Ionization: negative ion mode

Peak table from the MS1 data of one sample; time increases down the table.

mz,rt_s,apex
279.061,605,5.0e4
90.028,605,4.7e4
287.041,605,4.3e4
487.101,606,7.6e4
376.058,607,2.4e5
267.073,607,2.3e5
134.048,607,1.2e5
620.022,607,1.0e5
447.992,607,1.0e5
403.027,607,5.8e4
424.064,607,5.8e4
87.045,607,5.6e4
476.074,607,5.2e4
453.090,607,4.9e4
466.003,607,4.9e4
378.037,607,4.2e4
385.017,608,1.5e5
249.062,608,1.2e5
190.949,608,9.3e4
624.040,608,8.8e4
792.035,608,6.6e4
193.036,608,5.8e4
212.021,608,5.8e4
341.027,608,5.3e4
185.082,608,5.3e4
467.085,608,4.2e4
382.064,608,4.0e4
259.023,609,8.3e4
853.058,610,7.1e4
125.036,610,5.2e4
220.179,610,4.7e4
525.091,610,4.4e4
71.014,611,5.4e5
73.030,611,2.2e5
191.011,611,2.1e5
80.965,611,1.3e5
313.045,611,1.1e5
174.013,611,1.0e5
96.009,611,9.6e4
327.034,611,6.8e4
454.572,611,6.1e4
126.020,611,6.0e4
158.083,611,5.8e4
304.068,611,5.5e4
94.030,611,5.4e4
323.016,611,5.3e4
124.041,611,5.1e4
137.941,611,4.5e4
294.050,611,4.5e4
504.000,611,4.5e4
162.013,611,4.4e4
273.038,611,4.4e4
244.986,611,4.0e4
335.044,613,5.5e5
279.053,613,5.2e5
339.058,613,5.2e5
331.049,613,3.9e5
127.999,613,2.6e5
323.029,613,1.8e5
334.047,613,1.4e5
307.048,613,1.4e5
471.026,613,1.0e5
191.091,613,1.0e5
303.036,613,9.8e4
409.009,613,9.3e4
407.045,613,7.1e4
602.056,613,5.3e4
290.968,613,5.2e4
288.976,613,4.7e4
345.045,613,4.3e4
357.028,613,4.2e4
95.980,614,1.8e5
568.131,614,8.6e4
121.041,614,5.2e4
129.092,614,4.7e4
302.534,615,3.5e5
147.024,616,2.0e5
346.047,616,1.6e5
303.054,616,1.4e5
330.053,616,1.2e5
397.044,616,9.1e4
103.040,616,7.3e4
613.144,617,3.1e5
157.124,617,2.4e5
395.029,617,2.0e5
137.025,617,1.0e5
237.125,617,9.2e4
426.070,617,9.0e4
128.981,617,8.6e4
277.145,617,7.2e4
374.087,617,6.4e4
109.041,617,6.1e4
230.986,617,5.9e4
173.026,617,5.9e4
124.041,617,5.8e4
208.951,617,5.5e4
394.033,617,5.4e4
141.020,617,5.4e4
254.249,617,4.7e4
116.072,617,4.4e4
381.014,617,4.3e4
364.058,618,2.0e5
175.033,619,3.3e5
168.991,619,2.9e5
73.030,619,2.9e5
175.085,619,2.3e5
362.043,619,6.0e4
88.041,619,5.8e4
101.036,619,5.5e4
383.066,619,4.4e4
332.063,619,4.3e4
361.019,620,5.2e5
193.024,620,4.5e5
379.029,620,3.4e5
345.024,620,2.8e5
258.039,620,1.8e5
279.053,620,1.4e5
291.053,620,1.2e5
166.044,620,1.2e5
157.014,620,8.6e4
318.052,620,7.9e4
393.039,620,7.0e4
208.047,620,7.0e4
208.986,620,6.1e4
209.110,620,5.9e4
178.033,620,5.2e4
566.116,620,4.8e4
609.086,620,4.3e4
376.022,620,4.1e4
247.046,620,4.0e4
291.084,621,2.3e5
640.035,621,4.7e4
112.988,622,4.9e5
443.015,622,2.8e5
147.025,622,2.3e5
425.004,622,2.3e5
405.030,622,2.1e5
217.016,622,1.5e5
755.081,622,1.4e5
421.074,622,1.3e5
461.025,622,9.2e4
209.023,622,9.0e4
213.002,622,7.3e4
145.051,622,7.1e4
502.981,622,6.3e4
539.002,622,5.9e4
498.104,622,5.9e4
584.125,622,5.6e4
628.060,622,5.5e4
385.089,622,5.3e4
125.036,622,5.2e4
134.047,622,5.2e4
250.987,622,5.2e4
396.032,622,4.9e4
246.028,622,4.2e4
152.044,622,4.2e4
390.037,623,5.7e5
520.991,623,9.7e4
191.092,623,1.2e5
619.043,623,6.0e4
655.061,623,5.9e4
457.024,623,5.6e4
220.179,623,5.3e4
241.218,623,5.3e4
127.040,623,5.1e4
541.086,623,5.1e4
228.052,623,5.0e4
299.039,623,4.7e4
402.108,623,4.3e4
489.037,623,4.1e4
304.990,623,4.0e4
377.034,623,4.0e4
436.055,623,3.9e4
601.038,623,3.9e4
423.040,624,4.6e5
247.031,625,5.8e5
71.014,625,5.6e5
341.074,625,3.8e5
441.051,625,3.8e5
191.011,625,3.1e5
130.999,625,2.4e5
191.013,625,2.3e5
131.024,625,1.5e5
190.951,625,1.5e5
231.051,625,1.3e5
361.039,625,1.3e5
281.028,625,1.0e5
249.026,625,9.5e4
143.072,625,8.6e4
487.021,625,6.8e4
251.018,625,6.8e4
439.014,625,6.6e4
313.005,625,5.6e4
185.082,625,5.4e4
100.988,625,5.3e4
140.036,625,5.1e4
422.076,625,5.0e4
121.041,625,4.5e4
820.088,625,4.3e4
216.020,625,4.2e4
343.029,626,1.6e5
147.036,626,1.1e5
294.994,626,9.9e4
239.017,626,8.4e4
158.083,626,5.0e4
424.064,626,4.8e4
239.141,626,4.1e4
306.969,626,3.9e4
637.051,627,5.8e4
152.981,628,1.8e5
191.029,628,1.6e5
505.032,628,5.2e4
137.035,628,4.7e4
371.048,629,5.4e4
390.983,629,5.3e4
83.014,629,5.7e5
116.035,629,9.7e4
231.028,629,8.8e4
129.059,629,5.9e4
90.028,629,5.4e4
539.068,629,4.2e4
71.014,631,4.9e5
140.012,631,2.9e5
424.043,631,2.4e5
426.042,631,1.2e5
96.978,631,1.2e5
129.015,631,7.3e4
439.035,631,5.6e4
127.052,631,4.5e4
101.061,631,4.5e4
417.053,632,1.2e5
399.043,632,1.2e5
421.025,632,1.0e5
175.035,632,8.6e4
455.086,632,5.4e4
367.077,632,5.1e4
94.030,632,5.0e4
489.994,632,4.7e4
83.025,632,4.7e4
128.981,632,4.6e4
372.972,632,4.2e4
134.047,634,5.8e4
175.089,634,4.6e4
205.160,634,4.5e4
162.013,634,4.1e4
437.020,635,4.0e4
164.028,635,1.3e5
78.959,635,6.1e4
123.057,635,5.4e4
415.037,635,4.6e4
440.999,635,4.5e4
123.009,635,4.2e4
71.014,637,4.4e5
229.012,637,9.4e4
112.040,637,6.4e4
147.024,637,6.4e4
123.902,637,6.3e4
104.035,637,5.3e4
373.040,637,4.7e4
147.050,637,3.9e4
261.110,638,2.4e5
228.997,638,1.5e5
172.958,638,7.8e4
201.052,638,5.1e4
121.041,638,4.6e4
389.057,638,4.1e4
311.063,639,5.0e4
175.086,640,1.5e5
191.029,640,9.6e4
135.945,640,9.3e4
398.059,640,9.2e4
157.051,640,8.3e4
355.053,640,6.8e4
157.014,640,6.3e4
322.045,640,5.8e4
320.052,640,5.8e4
208.986,640,4.8e4
317.017,641,4.0e4
351.058,641,4.5e5
78.959,641,1.7e5
380.048,641,1.0e5
158.010,641,7.0e4
260.026,641,4.5e4
175.050,641,4.1e4
145.062,641,3.9e4
359.044,642,3.6e5
319.049,642,3.1e5
358.047,642,8.7e4
435.056,642,3.9e4
363.075,643,2.1e5
179.047,643,1.2e5
212.020,643,1.0e5
349.042,643,8.1e4
219.036,643,7.5e4
265.020,643,7.5e4
378.074,643,6.3e4
245.030,643,5.2e4
318.053,643,5.1e4
310.979,643,4.9e4
280.988,643,4.3e4
384.082,643,4.0e4
259.023,644,5.6e5
166.055,644,2.0e5
185.021,644,1.8e5
118.999,644,1.5e5
337.042,644,1.4e5
411.060,644,1.3e5
293.052,644,1.2e5
294.984,644,1.1e5
217.036,644,1.1e5
178.994,644,9.7e4
273.002,644,9.2e4
172.026,644,7.2e4
221.061,644,7.1e4
360.047,644,5.6e4
193.036,644,5.4e4
323.080,644,5.2e4
362.079,644,4.8e4
335.064,644,4.7e4
102.056,644,4.1e4
395.065,645,5.2e5
359.121,645,3.2e5
277.033,645,3.2e5
397.080,645,3.0e5
440.074,645,2.3e5
367.106,645,1.8e5
404.054,645,4.1e4
239.078,646,3.9e5
353.037,646,2.6e5
125.025,646,2.2e5
299.016,646,2.2e5
141.020,646,2.0e5
365.037,646,1.9e5
236.042,646,1.6e5
174.947,646,1.6e5
215.033,646,1.4e5
330.047,646,1.2e5
133.008,646,1.1e5
159.030,646,1.0e5
396.084,646,9.3e4
205.053,646,9.1e4
288.997,646,7.9e4
285.019,646,7.9e4
225.062,646,7.3e4
134.046,646,7.2e4
235.046,646,6.9e4
200.021,646,5.8e4
175.036,646,5.5e4
373.022,646,5.5e4
304.068,646,5.3e4
221.013,646,5.2e4
357.028,646,5.0e4
246.074,646,4.9e4
217.030,646,4.9e4
247.046,646,4.8e4
88.041,646,4.8e4
232.047,646,4.8e4
307.008,646,4.6e4
357.001,646,4.4e4
358.966,646,4.4e4
180.990,646,4.3e4
525.091,646,4.2e4
379.069,647,3.4e5
394.068,647,1.4e5
480.983,647,7.9e4
206.031,647,5.7e5
309.047,647,5.6e5
382.064,647,5.5e5
423.059,647,5.1e5
364.058,647,4.2e5
376.022,647,3.5e5
78.959,647,3.0e5
201.038,647,2.8e5
320.068,647,1.6e5
130.015,647,1.6e5
179.065,647,1.5e5
216.929,647,1.4e5
102.020,647,1.3e5
283.030,647,1.2e5
112.004,647,1.2e5
142.015,647,9.9e4
203.001,647,7.9e4
204.015,647,7.2e4
143.035,647,7.0e4
160.026,647,6.9e4
387.042,647,5.9e4
263.040,647,5.2e4
179.020,647,4.9e4
293.069,647,4.8e4
141.031,647,4.8e4
185.082,647,4.8e4
187.025,647,4.8e4
573.113,647,4.7e4
366.110,647,4.5e4
349.059,647,4.3e4
481.065,647,4.3e4
291.036,647,4.2e4
412.883,647,4.0e4
422.063,648,1.3e5
394.032,649,3.4e5
